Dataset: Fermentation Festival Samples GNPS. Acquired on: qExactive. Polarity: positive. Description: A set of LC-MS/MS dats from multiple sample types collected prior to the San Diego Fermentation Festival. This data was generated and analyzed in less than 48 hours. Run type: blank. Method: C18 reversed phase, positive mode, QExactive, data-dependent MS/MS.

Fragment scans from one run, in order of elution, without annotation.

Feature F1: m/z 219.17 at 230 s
# Vs (>50%)
219.1740
# M (5-20%)
189.0435	191.0588	195.9429	203.1429
# W (<5%)
121.1003	133.0172	136.9310	141.0001	151.0275	172.9525	177.0905	194.9435	213.9521

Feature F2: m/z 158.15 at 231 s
# Vs (>50%)
158.1538
# S (20-50%)
102.0917	106.9922	125.0026
# W (<5%)
116.9665	139.9818

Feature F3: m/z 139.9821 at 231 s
# Vs (>50%)
116.9663	139.9820

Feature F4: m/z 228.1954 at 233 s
# Vs (>50%)
109.1014	175.1479
# S (20-50%)
119.0854	133.1010	193.1581
# M (5-20%)
105.0705	111.0806	123.0804	123.1169	135.1167	137.0963	147.1171	149.1326	151.1481

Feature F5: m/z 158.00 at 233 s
# Vs (>50%)
106.9922	125.0025
# S (20-50%)
102.0917
# W (<5%)
158.0026

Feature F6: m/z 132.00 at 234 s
# Vs (>50%)
122.0193
# M (5-20%)
113.9641	115.9643
# W (<5%)
104.0089	117.9594	132.0030

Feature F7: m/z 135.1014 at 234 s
# Vs (>50%)
107.0495	107.0859

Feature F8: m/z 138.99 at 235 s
# Vs (>50%)
115.9702	121.0286
# M (5-20%)
121.1010
# W (<5%)
114.9710	116.9718

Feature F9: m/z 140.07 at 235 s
# Vs (>50%)
116.9663
# M (5-20%)
140.0680

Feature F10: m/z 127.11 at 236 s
# Vs (>50%)
109.1014
# M (5-20%)
109.0649	127.1118
# W (<5%)
109.0289	116.9666

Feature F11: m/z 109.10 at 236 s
# Vs (>50%)
109.1014
# W (<5%)
107.0857

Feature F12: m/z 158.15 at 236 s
# Vs (>50%)
106.9922	125.0026	158.1539
# M (5-20%)
102.0917

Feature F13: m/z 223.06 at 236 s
# Vs (>50%)
149.0232	223.0627
# S (20-50%)
176.9802	199.9967
# M (5-20%)
121.0284	177.0542	194.9899	207.0318	209.0116
# W (<5%)
193.2003	194.9438

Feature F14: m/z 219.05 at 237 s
# Vs (>50%)
141.0003	219.0472
# S (20-50%)
191.0587	195.9435
# M (5-20%)
105.0447	133.0171	172.9519	177.0905	189.0427	203.1433	209.0692
# W (<5%)
119.0856	154.9419	194.9431

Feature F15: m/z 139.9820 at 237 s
# Vs (>50%)
116.9663	139.9820

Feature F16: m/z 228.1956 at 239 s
# Vs (>50%)
109.1014	175.1480
# S (20-50%)
119.0857	133.1012	193.1584
# M (5-20%)
105.0702	107.0857	111.0806	123.1167	135.1172	137.0956	147.1168	149.1325	151.1477

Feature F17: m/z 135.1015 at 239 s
# Vs (>50%)
107.0858
# S (20-50%)
107.0495

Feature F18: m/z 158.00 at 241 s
# Vs (>50%)
106.9922	125.0026
# M (5-20%)
102.0917	158.0027

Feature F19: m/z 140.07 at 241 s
# Vs (>50%)
116.9663
# M (5-20%)
140.0681

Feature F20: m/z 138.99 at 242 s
# Vs (>50%)
115.9702
# S (20-50%)
121.0285
# M (5-20%)
121.1012
# W (<5%)
111.0444	113.9641	114.9709

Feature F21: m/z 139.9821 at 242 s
# Vs (>50%)
116.9663	139.9820

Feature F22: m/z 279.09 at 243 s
# Vs (>50%)
279.0930
# S (20-50%)
149.0232
# M (5-20%)
219.0567
# W (<5%)
201.0462

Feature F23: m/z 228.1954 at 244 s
# Vs (>50%)
109.1014	175.1479
# S (20-50%)
119.0857	133.1012	147.1163	193.1586
# M (5-20%)
105.0701	107.0859	111.0804	123.1170	135.1167	137.0957	149.1321	151.1481

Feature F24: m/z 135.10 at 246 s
# Vs (>50%)
107.0858
# S (20-50%)
107.0495
# M (5-20%)
117.0705

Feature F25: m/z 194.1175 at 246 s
# Vs (>50%)
170.9730	194.1173
# S (20-50%)
135.0440	141.9702
# M (5-20%)
142.9781	156.9569
# W (<5%)
107.0495	116.9665	118.9545	119.9621	124.9675	136.1118	147.9564	152.9627

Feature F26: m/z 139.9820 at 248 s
# Vs (>50%)
116.9663	139.9820

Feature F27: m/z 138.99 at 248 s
# Vs (>50%)
115.9702	121.0286
# M (5-20%)
121.1014
# W (<5%)
114.9712

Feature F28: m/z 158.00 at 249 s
# Vs (>50%)
106.9922	125.0026
# M (5-20%)
102.0917	158.0029

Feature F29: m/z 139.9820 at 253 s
# Vs (>50%)
116.9663	139.9820

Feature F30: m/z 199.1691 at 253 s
# Vs (>50%)
111.1170	125.0027	158.0027
# S (20-50%)
100.0762	106.9921
# M (5-20%)
125.0961	163.1479	176.0133	181.1578
# W (<5%)
123.1170	141.9814	167.9764

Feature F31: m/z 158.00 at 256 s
# Vs (>50%)
106.9922	125.0026
# M (5-20%)
102.0917	158.0026

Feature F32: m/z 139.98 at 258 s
# Vs (>50%)
116.9663	139.9820

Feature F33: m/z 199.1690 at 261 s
# Vs (>50%)
111.1170
# S (20-50%)
100.0758	106.9926	125.0026	158.0029	176.0132
# M (5-20%)
158.1535	167.9766	193.9473
# W (<5%)
149.0594	163.1478	180.0596	181.1213	181.1589

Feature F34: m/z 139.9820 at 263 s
# Vs (>50%)
116.9663	139.9820

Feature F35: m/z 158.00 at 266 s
# Vs (>50%)
106.9922	125.0026
# M (5-20%)
102.0917
# W (<5%)
158.0029

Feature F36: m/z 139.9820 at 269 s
# Vs (>50%)
116.9663	139.9820

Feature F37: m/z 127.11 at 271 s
# Vs (>50%)
109.1014
# M (5-20%)
109.0650	127.1120
# W (<5%)
102.9710	109.0287

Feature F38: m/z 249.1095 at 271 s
# Vs (>50%)
161.0959
# M (5-20%)
118.0783	150.0677	160.1246	193.1220	249.1097
# W (<5%)
117.9879	127.1265	176.1197

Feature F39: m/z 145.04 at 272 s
# Vs (>50%)
121.9663	122.0194
# M (5-20%)
103.9558	104.0089

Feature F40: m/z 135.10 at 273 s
# Vs (>50%)
107.0858
# S (20-50%)
107.0494
# M (5-20%)
105.0702

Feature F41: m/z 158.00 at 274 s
# Vs (>50%)
106.9922	125.0026
# M (5-20%)
102.0916
# W (<5%)
158.0026

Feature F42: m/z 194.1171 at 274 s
# Vs (>50%)
170.9730	194.1171
# S (20-50%)
135.0439	141.9703
# M (5-20%)
136.1115	142.9779	156.9574
# W (<5%)
101.9518	107.0492	108.9611	116.9664	118.9544	147.9573	152.9626

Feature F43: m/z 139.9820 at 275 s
# Vs (>50%)
116.9663	139.9820

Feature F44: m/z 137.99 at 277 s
# Vs (>50%)
114.9710	137.9867
# W (<5%)
116.9662

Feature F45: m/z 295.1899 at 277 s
# Vs (>50%)
221.1169
# S (20-50%)
101.0237	139.1116	175.1115	193.1222
# M (5-20%)
121.1013	133.1012	161.0959	165.0545	179.1066	203.1064	239.1277
# W (<5%)
137.0595	137.0959

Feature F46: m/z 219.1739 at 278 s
# Vs (>50%)
219.1739
# M (5-20%)
133.0172	141.0004	149.0598	191.0589	195.9426	203.1428
# W (<5%)
131.0013	144.0335	154.9420	172.9531	177.0904	189.0435	209.0697

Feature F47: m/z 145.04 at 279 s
# Vs (>50%)
121.9663	122.0193
# M (5-20%)
103.9558
# W (<5%)
104.0089

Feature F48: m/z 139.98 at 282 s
# Vs (>50%)
116.9663	139.9820

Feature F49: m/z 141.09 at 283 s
# Vs (>50%)
117.9662	141.0908
# S (20-50%)
116.9662
# M (5-20%)
123.0803	123.1168
# W (<5%)
126.0315	126.9718	131.9097

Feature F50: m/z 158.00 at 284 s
# Vs (>50%)
106.9922	125.0025
# M (5-20%)
102.0916
# W (<5%)
158.0028

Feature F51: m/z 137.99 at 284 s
# Vs (>50%)
114.9709	137.9867
# W (<5%)
116.9661	128.1013	128.9516

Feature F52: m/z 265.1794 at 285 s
# Vs (>50%)
265.1793
# M (5-20%)
135.0438	177.0904	191.1060	209.1170	219.1736
# W (<5%)
149.0235	163.1122	189.1635	200.9175	229.0854

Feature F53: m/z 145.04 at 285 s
# Vs (>50%)
121.9662	122.0193
# M (5-20%)
103.9558	104.0090

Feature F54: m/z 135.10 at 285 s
# Vs (>50%)
107.0856
# S (20-50%)
107.0495
# M (5-20%)
105.0703	129.0063

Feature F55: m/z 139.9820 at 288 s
# Vs (>50%)
116.9663	139.9820

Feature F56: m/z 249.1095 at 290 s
# Vs (>50%)
161.0961
# S (20-50%)
150.0672	193.1219
# M (5-20%)
118.0776	176.1193
# W (<5%)
133.0645	133.1008	137.0602	231.2115	244.7343	249.1095

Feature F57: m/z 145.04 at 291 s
# Vs (>50%)
121.9662	122.0193
# M (5-20%)
103.9558
# W (<5%)
104.0089

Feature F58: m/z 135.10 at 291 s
# Vs (>50%)
107.0858
# S (20-50%)
107.0494

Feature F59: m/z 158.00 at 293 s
# Vs (>50%)
106.9922	125.0026
# M (5-20%)
102.0917
# W (<5%)
158.0029

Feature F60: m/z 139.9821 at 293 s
# Vs (>50%)
116.9663	139.9820

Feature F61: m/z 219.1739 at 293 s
# Vs (>50%)
219.1740
# M (5-20%)
141.0003	191.0589	195.9425	203.1425
# W (<5%)
115.0069	121.1010	123.0240	133.0170	151.0264	172.9521	177.0911	189.0437	209.0700

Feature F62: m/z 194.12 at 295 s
# Vs (>50%)
170.9729	194.1171
# S (20-50%)
135.0440	141.9705
# M (5-20%)
136.1116	142.9780	147.9568
# W (<5%)
107.0493	116.9660	118.9546	138.0625	152.9624	156.9570	176.0577

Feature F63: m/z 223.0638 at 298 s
# Vs (>50%)
149.0232
# S (20-50%)
176.9806	199.9965	223.0618
# M (5-20%)
158.0958	166.1127	177.0546
# W (<5%)
136.8193

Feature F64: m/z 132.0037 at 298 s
# Vs (>50%)
122.0193
# S (20-50%)
113.9640
# M (5-20%)
115.9640	121.9663
# W (<5%)
116.9725	132.0043

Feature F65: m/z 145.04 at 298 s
# Vs (>50%)
121.9662	122.0193
# M (5-20%)
103.9558	104.0088

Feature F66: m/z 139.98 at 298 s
# Vs (>50%)
116.9663	139.9820

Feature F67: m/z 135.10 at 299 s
# Vs (>50%)
107.0858
# S (20-50%)
107.0492
# M (5-20%)
105.0696	108.0206

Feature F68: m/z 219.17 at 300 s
# Vs (>50%)
219.1739
# M (5-20%)
141.0003	191.0580	203.1430
# W (<5%)
105.0448	115.0063	119.0861	123.0242	133.0171	154.9692	177.0911	189.0426	195.9431	209.0675

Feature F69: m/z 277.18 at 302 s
# Vs (>50%)
147.0439	165.0545
# S (20-50%)
203.1064	221.1164
# M (5-20%)
235.1689	277.1783
# W (<5%)
259.1690

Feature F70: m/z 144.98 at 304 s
# Vs (>50%)
121.9663	122.0193
# M (5-20%)
103.9559	104.0089
# W (<5%)
144.9819

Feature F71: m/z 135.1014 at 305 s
# Vs (>50%)
107.0859
# S (20-50%)
107.0495
# M (5-20%)
105.0703

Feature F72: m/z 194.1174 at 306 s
# Vs (>50%)
194.1168
# S (20-50%)
135.0441	141.9702	170.9729
# M (5-20%)
136.1117	142.9780	156.9569
# W (<5%)
107.0495	118.9545	123.9225	138.0622	147.9563	152.9619

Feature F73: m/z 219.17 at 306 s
# Vs (>50%)
219.1740
# M (5-20%)
123.0242	141.0004	191.0587	203.1423
# W (<5%)
105.0451	119.0855	133.0169	163.0743	163.1120	172.9528	189.0435	195.9429	201.1630

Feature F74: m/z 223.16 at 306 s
# Vs (>50%)
149.0232	158.0964	166.1120	215.1670
# S (20-50%)
176.9805	194.1435	199.9969
# M (5-20%)
173.1193	174.1275	177.0545	195.1331
# W (<5%)
145.0887	200.1433	216.1727

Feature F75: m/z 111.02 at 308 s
# Vs (>50%)
111.0446	111.0809
# S (20-50%)
111.0922
# M (5-20%)
111.0204	111.0554

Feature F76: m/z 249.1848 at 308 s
# Vs (>50%)
161.0959	193.1221	249.1845
# M (5-20%)
150.0676	176.1196
# W (<5%)
109.1009	117.0706	118.0776	137.0602	160.1251	231.1736

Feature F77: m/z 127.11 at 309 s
# Vs (>50%)
109.1014
# M (5-20%)
109.0651	127.1115

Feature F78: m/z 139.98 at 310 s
# Vs (>50%)
116.9663	139.9820

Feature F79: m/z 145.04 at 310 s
# Vs (>50%)
121.9662	122.0193
# M (5-20%)
103.9559
# W (<5%)
104.0089

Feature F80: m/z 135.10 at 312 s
# Vs (>50%)
107.0858
# S (20-50%)
107.0494
# M (5-20%)
117.0907

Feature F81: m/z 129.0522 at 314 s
# Vs (>50%)
111.0805	111.9685
# S (20-50%)
101.0600	129.0524
# M (5-20%)
111.1175

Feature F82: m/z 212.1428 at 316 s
# Vs (>50%)
212.1437
# S (20-50%)
120.0810	181.1013
# M (5-20%)
129.9798

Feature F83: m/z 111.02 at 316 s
# Vs (>50%)
111.0443	111.0807
# M (5-20%)
111.0206	111.0556	111.0919

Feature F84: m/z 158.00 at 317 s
# Vs (>50%)
106.9923	125.0026
# M (5-20%)
102.0914

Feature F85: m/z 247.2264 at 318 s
# Vs (>50%)
107.0706	124.0869
# M (5-20%)
187.2018	229.1956

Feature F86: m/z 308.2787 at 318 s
# Vs (>50%)
133.0858	151.0965
# M (5-20%)
107.0707	291.2524
# W (<5%)
141.1636	156.0022	158.0229	210.0856	295.1408

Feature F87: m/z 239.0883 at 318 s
# Vs (>50%)
239.0885
# M (5-20%)
119.0857	137.0966	215.9654
# W (<5%)
105.0339	109.1016	181.8173	203.1802

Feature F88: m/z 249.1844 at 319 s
# Vs (>50%)
193.1223	249.1846
# M (5-20%)
137.0597	161.0959
# W (<5%)
150.0674

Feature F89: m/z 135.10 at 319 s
# Vs (>50%)
107.0858
# S (20-50%)
107.0495

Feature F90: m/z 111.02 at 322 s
# Vs (>50%)
111.0444	111.0808
# S (20-50%)
111.0211	111.0920
# M (5-20%)
111.0555	111.0663

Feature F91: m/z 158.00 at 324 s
# Vs (>50%)
106.9922	125.0026
# M (5-20%)
102.0918	158.0030
